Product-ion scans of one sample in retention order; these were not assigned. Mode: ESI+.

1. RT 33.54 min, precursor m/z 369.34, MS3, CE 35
215.1749 100
252.0644 5
272.0995 16
323.3884 8
351.2753 25

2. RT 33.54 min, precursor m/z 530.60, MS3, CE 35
159.2018 6
259.1620 5
272.0120 4
345.2110 22
357.2234 5
429.3700 5
437.9647 19
440.3165 4
442.4073 4
456.1138 6
480.3126 4
498.2628 33
512.1808 14
521.6171 100

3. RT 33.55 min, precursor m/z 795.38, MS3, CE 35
470.2298 12
500.1774 15
581.3546 8
599.2700 7
620.1696 38
647.5344 10
648.4066 58
666.3825 15
678.3410 9
695.7536 6
696.5224 25
749.4418 17
750.5019 18
759.3741 8
766.9517 9
767.6290 16
776.7623 27
777.3972 100

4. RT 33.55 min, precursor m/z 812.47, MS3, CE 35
410.3090 4
597.4415 6
619.3992 4
622.2730 9
637.2829 7
647.9101 10
665.3106 10
678.3352 4
683.3282 11
698.4160 6
776.3531 4
777.4566 10
784.3132 4
794.4202 100
795.4186 89

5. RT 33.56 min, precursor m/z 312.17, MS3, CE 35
213.0585 67
223.1926 5
267.1840 100
294.2968 7

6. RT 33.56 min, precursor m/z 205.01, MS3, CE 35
71.9645 100
105.9372 22
187.2355 8

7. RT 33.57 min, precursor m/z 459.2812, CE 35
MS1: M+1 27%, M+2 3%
148.0401 6
185.1279 3
213.0291 21
247.1540 100
267.1019 11
312.1086 58
441.3080 8

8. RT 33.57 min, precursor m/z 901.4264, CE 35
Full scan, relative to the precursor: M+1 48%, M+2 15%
385.2380 15
517.3224 6
597.3137 3
665.3094 4
678.3678 4
686.4175 3
695.3476 18
696.3787 17
713.3639 23
776.4631 6
777.3889 11
787.2801 3
794.5774 61
795.5109 100
812.4401 47
866.4036 6
883.4049 23
884.4460 5

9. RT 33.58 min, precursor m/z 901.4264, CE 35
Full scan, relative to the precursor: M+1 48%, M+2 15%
385.2686 18
499.1598 5
517.2520 7
695.3478 18
696.3999 22
697.3744 8
713.3528 18
714.4709 8
777.3943 9
778.4598 6
794.6115 46
795.4622 100
796.4316 47
812.3592 43
813.4218 32
866.4611 5
883.4382 23
884.3618 17

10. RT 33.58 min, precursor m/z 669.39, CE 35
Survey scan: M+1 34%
261.1821 3
325.2247 6
440.3352 4
457.3383 100
537.3482 13
651.4466 4
652.3895 3

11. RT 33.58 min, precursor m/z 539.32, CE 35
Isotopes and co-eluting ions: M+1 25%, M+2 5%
369.2414 100
521.4798 6
530.7445 13

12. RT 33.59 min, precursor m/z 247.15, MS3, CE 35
148.0607 100
229.1079 17

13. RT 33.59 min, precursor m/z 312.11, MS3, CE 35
212.9980 100
267.0901 58

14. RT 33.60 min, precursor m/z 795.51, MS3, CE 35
371.2157 7
407.3497 9
470.2455 18
500.1151 18
549.1880 6
551.3056 9
554.2862 6
581.3515 8
599.3816 12
620.4182 42
648.2256 66
666.3690 24
696.3439 34
749.3492 12
750.4520 9
759.3848 8
767.4961 39
777.4561 100

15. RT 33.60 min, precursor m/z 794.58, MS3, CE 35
470.1560 6
619.3378 10
620.4189 12
647.3475 32
660.6570 7
666.3109 8
677.8441 7
678.6048 8
680.3108 6
695.2736 7
696.4924 17
749.4217 15
750.3932 20
759.2617 11
766.5627 9
767.4686 7
776.4503 55
777.4654 100

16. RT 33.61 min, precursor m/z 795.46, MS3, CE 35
407.0468 5
470.2928 11
500.2884 10
551.4036 8
580.8821 6
599.3214 7
620.3730 27
648.2811 58
653.3714 5
666.3687 15
678.3563 9
696.4206 31
749.3995 12
750.3900 11
751.4183 10
767.5001 22
777.3810 100
778.3851 15

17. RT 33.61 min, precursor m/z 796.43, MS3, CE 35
371.1373 7
372.3581 7
500.2904 7
550.3937 6
581.4146 7
600.2344 7
621.3058 36
648.3737 11
649.3987 37
667.3190 14
679.4193 8
681.3034 12
697.4330 31
750.3777 15
751.4062 12
760.4541 12
768.4005 42
778.3351 100

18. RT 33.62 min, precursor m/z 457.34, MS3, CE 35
197.0602 7
226.1193 10
227.0534 4
243.1083 52
244.1479 28
261.1320 59
307.1357 3
325.2593 99
343.2780 3
440.1666 100

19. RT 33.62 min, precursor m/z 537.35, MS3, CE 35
197.1370 18
243.2800 7
323.0871 7
325.2242 68
327.1365 5
341.2922 6
378.9881 4
395.3721 10
421.2286 10
424.3057 62
466.3159 8
468.2577 7
492.3693 54
509.4374 56
519.6438 39
520.4543 100
528.4240 22

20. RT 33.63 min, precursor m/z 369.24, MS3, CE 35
154.9431 3
215.0728 100
252.1053 4
272.1639 19
323.1778 9
351.2865 28

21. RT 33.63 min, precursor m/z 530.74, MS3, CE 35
158.8412 18
272.2292 19
327.1219 4
345.4150 9
368.3192 4
395.2097 5
425.1304 5
438.0719 3
445.4630 4
460.5070 13
471.1067 13
473.5400 4
500.3510 31
521.8157 100
522.5530 13

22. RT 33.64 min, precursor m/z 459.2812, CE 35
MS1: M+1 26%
148.0033 6
185.0785 3
212.9994 25
247.0943 100
267.1274 15
312.0913 57
441.2396 5

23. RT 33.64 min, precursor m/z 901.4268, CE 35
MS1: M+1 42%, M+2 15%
385.2485 14
517.2310 6
597.3146 5
665.3620 4
678.4064 5
695.3787 17
696.3666 14
713.3051 21
776.3519 4
777.4716 9
787.3529 4
794.4179 40
795.3640 100
812.4618 47
866.3482 6
883.4680 17
884.3925 6

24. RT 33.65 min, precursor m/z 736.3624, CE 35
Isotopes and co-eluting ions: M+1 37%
508.4183 5
588.3957 5
605.3828 100
623.3773 44
701.3508 7
718.3614 7

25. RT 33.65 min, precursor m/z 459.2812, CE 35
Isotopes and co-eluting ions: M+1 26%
148.0787 5
213.0204 19
214.1330 4
247.1068 100
248.1914 13
267.1038 12
312.1170 54
313.1097 13
441.2375 6

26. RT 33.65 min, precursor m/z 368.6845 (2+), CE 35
132.0164 6
287.1590 8
303.2538 7
304.2638 26
336.6852 5
345.8671 53
350.7292 6
359.7791 69
397.1622 4
415.1219 7
433.2097 22
490.2571 10
571.4334 5
587.4271 5
589.3873 6
605.3424 100
606.4035 12
623.4003 4

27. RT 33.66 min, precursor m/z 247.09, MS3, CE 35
147.9205 100
201.0921 3
229.0997 16

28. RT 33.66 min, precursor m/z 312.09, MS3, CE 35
213.0106 100
267.1747 54

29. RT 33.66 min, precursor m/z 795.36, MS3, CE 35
500.2587 8
551.3684 8
581.2430 8
599.2598 11
620.4301 31
647.2467 8
648.3729 60
666.4164 18
678.3972 8
680.4111 10
696.3409 45
749.2676 19
750.3106 27
751.5215 7
759.4218 8
767.4527 35
776.5168 27
777.3936 100

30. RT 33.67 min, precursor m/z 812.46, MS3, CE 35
452.1099 6
550.5977 4
597.3594 5
637.3317 6
665.3190 13
683.4302 9
698.4207 7
776.2808 12
777.2537 6
794.4301 100
795.4243 93

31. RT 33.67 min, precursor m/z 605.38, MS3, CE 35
287.2277 18
304.1641 13
399.2753 7
405.3568 7
416.3455 10
423.4119 5
433.2397 15
441.2414 17
458.3649 5
490.3244 11
507.4422 42
533.4654 100
546.4876 7
570.2681 21
571.3959 10
577.5495 7
587.3774 12
588.3935 46

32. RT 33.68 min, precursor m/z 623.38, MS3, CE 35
287.1691 54
304.3119 29
405.3839 8
416.4365 13
431.2025 9
433.2786 25
459.2010 10
462.1545 8
473.3048 25
476.3700 14
490.1578 35
507.6928 13
508.3611 100
581.4644 10
588.3920 44
589.4684 21
605.3239 76
606.4321 47

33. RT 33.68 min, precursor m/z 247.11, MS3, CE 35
148.0403 100
229.1377 16

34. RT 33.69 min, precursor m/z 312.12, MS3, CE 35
213.0308 100
267.1675 75

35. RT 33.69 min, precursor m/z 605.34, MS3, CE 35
287.1227 27
304.2529 10
405.4083 10
416.2050 10
433.1968 15
441.3748 20
490.3105 10
507.4220 41
516.4053 6
533.3385 100
534.3882 5
560.5533 6
570.1793 20
571.1380 5
577.4014 7
587.3260 15
588.3662 36
589.3730 7

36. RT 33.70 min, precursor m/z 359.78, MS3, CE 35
214.1284 4
225.1218 4
229.1039 5
261.1528 18
273.3166 4
286.8133 11
302.2564 4
303.2541 11
304.5098 13
324.0914 8
327.8412 27
330.4826 4
336.7724 100
337.9476 33
341.7302 21
345.9079 43
350.6981 52
351.4309 7

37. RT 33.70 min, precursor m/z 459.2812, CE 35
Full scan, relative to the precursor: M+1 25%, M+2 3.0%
148.0181 6
185.1873 4
213.0190 25
247.1013 100
267.1266 12
312.0768 56
441.2450 6

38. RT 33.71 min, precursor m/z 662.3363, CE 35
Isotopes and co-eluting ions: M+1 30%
330.3127 4
331.1432 11
349.2339 31
417.2608 6
419.2608 4
429.3340 12
444.2890 18
445.3644 6
462.3368 100
484.3052 4
494.2805 7
502.4426 6
512.2270 47
530.2651 93
626.3415 7
627.4378 4
644.3050 80
645.2928 19

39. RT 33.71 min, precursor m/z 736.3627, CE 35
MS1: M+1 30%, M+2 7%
508.3456 6
533.4060 4
588.3952 6
605.3575 100
623.3698 49
701.4460 5
718.4725 8
719.5204 4

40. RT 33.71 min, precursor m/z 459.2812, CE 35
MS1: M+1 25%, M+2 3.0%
148.0258 5
213.0345 20
214.1553 3
247.0656 100
248.0935 13
267.1152 11
312.0712 58
313.1633 10
441.2025 6

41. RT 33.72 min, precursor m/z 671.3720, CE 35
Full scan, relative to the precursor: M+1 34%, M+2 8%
313.2129 8
412.2556 4
413.3163 3
430.2823 100
431.3569 22
537.1503 7
554.3058 7
653.4388 57
654.4185 39
655.3918 4

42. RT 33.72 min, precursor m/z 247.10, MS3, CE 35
147.9297 100
229.1000 15

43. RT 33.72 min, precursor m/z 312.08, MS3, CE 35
213.0590 100
267.1700 54

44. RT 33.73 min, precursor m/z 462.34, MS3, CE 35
234.1850 4
312.2628 7
313.3052 3
314.3658 5
330.2190 35
331.0304 6
349.1562 15
409.2733 4
426.2826 30
427.2173 16
444.2524 100
445.2120 79

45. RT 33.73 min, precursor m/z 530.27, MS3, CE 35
173.1008 8
200.9824 9
217.1927 9
269.2874 5
296.1232 3
312.2570 7
314.0695 7
330.1763 54
399.1288 3
417.1586 9
429.2504 6
445.3755 5
466.2058 8
484.3301 17
485.1487 7
494.3175 17
502.4199 12
512.3002 100

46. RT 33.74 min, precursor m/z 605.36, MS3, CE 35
245.1274 4
287.1407 21
304.3217 18
402.2660 7
405.3168 8
416.3364 6
433.3277 11
441.3613 21
489.5230 4
490.3812 11
507.3241 33
533.4706 100
545.4511 5
570.2729 22
571.3820 5
577.3441 10
587.3989 12
588.3862 57

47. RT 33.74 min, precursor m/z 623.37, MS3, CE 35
270.2914 6
287.2156 48
304.2608 38
416.3521 15
433.1984 34
459.3088 10
462.3265 12
473.2707 9
490.4380 43
507.7191 14
508.4263 100
561.1630 7
564.5604 7
570.2033 14
571.0507 11
588.3542 44
605.4041 46
606.3909 18

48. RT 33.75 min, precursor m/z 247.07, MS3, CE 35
129.9561 3
148.0407 100
229.0579 19

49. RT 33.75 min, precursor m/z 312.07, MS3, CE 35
213.0165 100
267.1578 55

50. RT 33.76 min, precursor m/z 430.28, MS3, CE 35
183.2359 4
210.9793 3
216.0734 7
228.0530 34
229.1250 26
246.1529 54
295.1288 56
313.1131 95
331.2239 4
333.1714 31
343.2305 31
384.2518 10
385.2968 3
394.2481 6
412.2345 100
413.1649 22

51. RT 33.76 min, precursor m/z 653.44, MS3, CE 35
224.1287 4
228.1431 5
229.1427 4
295.1236 5
313.2165 7
333.3062 3
343.2074 4
412.2281 9
430.3826 100
518.3767 5
536.3679 18
554.4462 3
635.3796 8
636.4485 7

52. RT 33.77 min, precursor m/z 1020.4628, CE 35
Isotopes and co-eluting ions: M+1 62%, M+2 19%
358.0877 12
521.3098 8
586.3693 6
603.3459 13
645.2300 10
663.3381 6
724.4033 7
732.3667 12
741.3651 64
742.3031 27
759.3634 91
760.3014 80
777.3381 100
846.4954 81
874.4222 13
985.5436 7
1002.4336 28
1003.5870 12

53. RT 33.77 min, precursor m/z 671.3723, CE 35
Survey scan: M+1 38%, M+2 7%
313.1481 8
412.2852 3
430.3102 100
431.3516 16
537.2355 7
554.3254 7
636.4174 3
653.3900 61
654.3824 33
655.4126 3

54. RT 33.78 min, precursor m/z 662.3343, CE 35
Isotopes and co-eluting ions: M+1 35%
314.2186 5
330.2205 6
331.1454 11
349.2268 22
399.2845 4
419.2781 7
420.2783 6
429.2249 16
443.6900 4
444.3168 16
462.3351 67
502.2053 6
512.2479 41
530.3097 89
626.2922 7
627.2750 6
644.2932 100
645.4094 19

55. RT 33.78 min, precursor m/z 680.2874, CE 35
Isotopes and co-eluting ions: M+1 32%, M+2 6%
258.1328 7
262.1119 7
369.2407 8
391.2629 15
401.2388 6
419.2332 16
431.2108 6
497.3771 6
498.3015 40
515.2289 18
528.2662 9
545.4808 10
546.2170 22
563.2347 82
644.4269 8
645.3653 21
662.3530 100
663.3555 25

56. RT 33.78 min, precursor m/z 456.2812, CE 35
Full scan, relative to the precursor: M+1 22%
213.1338 7
230.0703 100

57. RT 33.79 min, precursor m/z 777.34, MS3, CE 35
326.0569 9
369.0024 4
413.2609 4
464.3505 13
482.3704 13
500.2608 21
548.2817 10
565.1991 5
576.2415 9
603.3967 26
690.5833 4
724.5771 6
732.4680 7
741.3293 74
742.3810 14
758.7253 9
759.3675 100
760.4163 63

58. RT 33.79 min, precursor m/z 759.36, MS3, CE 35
454.1381 3
464.1272 4
628.4054 7
714.6634 5
715.4999 4
723.3514 9
724.2742 8
731.5213 6
741.3491 100
742.3969 35

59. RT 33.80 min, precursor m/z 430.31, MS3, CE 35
183.0961 4
211.0673 3
215.9838 4
228.1278 40
229.1463 29
246.1259 55
295.1711 59
313.1431 100
315.2176 4
331.0945 8
333.2536 24
343.2173 44
384.2293 7
385.3668 5
394.3068 6
395.3283 3
412.2080 96
413.1675 20

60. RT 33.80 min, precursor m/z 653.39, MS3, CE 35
224.0170 3
228.2042 4
246.1387 6
295.1710 6
313.1645 11
343.2123 3
412.2139 8
430.2736 100
518.2993 3
536.3414 12
554.5275 4
635.3708 10
636.4712 4

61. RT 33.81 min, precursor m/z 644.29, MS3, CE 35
216.1008 3
244.0281 3
285.2867 3
314.2834 5
331.1747 47
426.2907 14
427.3203 8
444.3183 100
512.1046 3
530.1094 7
626.2761 16
627.2814 8
635.7803 4

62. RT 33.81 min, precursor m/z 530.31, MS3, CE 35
200.9838 16
217.1004 29
269.2480 5
285.9069 5
302.0347 4
314.1359 17
330.2479 100
342.4261 7
399.2713 17
415.3757 5
417.1359 16
429.5192 7
485.3350 4
494.3250 16
502.3745 9
512.2826 68

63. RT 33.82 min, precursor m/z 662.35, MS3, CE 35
240.2289 8
368.1318 39
373.2900 8
405.2523 25
423.3736 6
444.3219 4
469.2107 11
490.2753 5
497.2719 100
515.2110 11
528.1161 5
545.3555 6
549.6181 5
600.3442 6
601.1856 6
616.4158 8
644.3140 44
645.4440 53

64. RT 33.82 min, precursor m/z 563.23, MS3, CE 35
262.1618 29
284.2061 6
302.0836 12
382.0490 4
391.2576 19
398.5286 5
403.1804 11
416.1597 13
431.2281 22
500.1316 8
510.2387 10
517.2208 6
518.3137 33
527.5330 10
528.3064 35
535.4262 7
545.2216 27
546.3242 100

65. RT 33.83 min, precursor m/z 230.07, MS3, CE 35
69.9547 6
116.0157 4
132.9366 23
212.1577 14
213.1179 100

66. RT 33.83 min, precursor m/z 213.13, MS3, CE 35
69.9582 99
124.9527 24
141.0559 30
185.0338 100

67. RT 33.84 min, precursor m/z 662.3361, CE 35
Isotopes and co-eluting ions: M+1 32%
330.1612 5
331.2502 8
349.2580 13
399.0124 3
417.1015 6
419.1371 4
429.2672 16
444.2692 24
462.2975 39
494.2193 3
502.3398 5
512.2567 27
530.2990 91
626.3124 6
627.4301 5
644.3503 100
645.2908 12

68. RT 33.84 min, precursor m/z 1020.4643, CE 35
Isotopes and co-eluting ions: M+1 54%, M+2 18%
358.1785 11
521.2381 8
603.3865 13
628.2700 6
645.3429 8
663.3475 9
724.3223 9
732.3114 11
741.3627 63
742.4194 28
759.3351 100
760.3577 78
777.3247 100
846.4382 89
857.3501 8
874.5460 10
1002.3604 23
1003.4095 16

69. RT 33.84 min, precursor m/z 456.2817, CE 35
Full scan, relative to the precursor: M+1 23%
213.0484 5
230.0809 100

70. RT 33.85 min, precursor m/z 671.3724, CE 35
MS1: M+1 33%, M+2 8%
295.1585 3
313.1607 6
430.2703 100
431.2723 32
537.2442 8
538.1499 3
554.3271 7
555.3583 3
636.3874 4
653.4337 53
654.4341 47
655.4096 6

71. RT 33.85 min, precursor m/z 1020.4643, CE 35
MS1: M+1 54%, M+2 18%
603.2791 8
604.3324 10
628.3642 7
646.2183 8
725.3632 10
741.3700 28
742.3375 59
743.3125 29
759.3726 48
760.3212 100
761.3625 65
777.3439 46
778.3630 84
846.4130 29
847.4065 60
1002.5139 9
1003.4412 26
1004.4705 16

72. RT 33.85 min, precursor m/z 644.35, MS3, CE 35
216.0699 5
285.0398 7
313.6750 3
314.2859 4
331.2192 56
426.3815 12
427.1458 7
444.2509 100
512.0556 3
608.4055 4
626.3625 15
627.3480 8

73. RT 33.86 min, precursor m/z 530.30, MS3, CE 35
173.1302 4
201.0505 12
217.0270 33
269.0860 7
301.9038 4
312.1751 3
314.2177 9
330.1565 100
399.1720 5
417.1091 16
429.1852 11
466.1758 3
477.3400 3
484.3480 5
494.2461 10
495.1098 3
502.3162 10
512.3233 70

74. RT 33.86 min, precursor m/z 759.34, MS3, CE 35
443.1896 3
489.3376 6
600.3509 6
610.7338 5
627.9478 12
697.3739 6
713.3950 4
723.7883 17
731.5175 5
741.3574 100
742.4337 26

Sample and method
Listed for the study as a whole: food metagenome, blank sample
MS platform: LTQ-FT (Thermo Fisher Scientific)
Sample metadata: organism: food metagenome; food: Natto
Data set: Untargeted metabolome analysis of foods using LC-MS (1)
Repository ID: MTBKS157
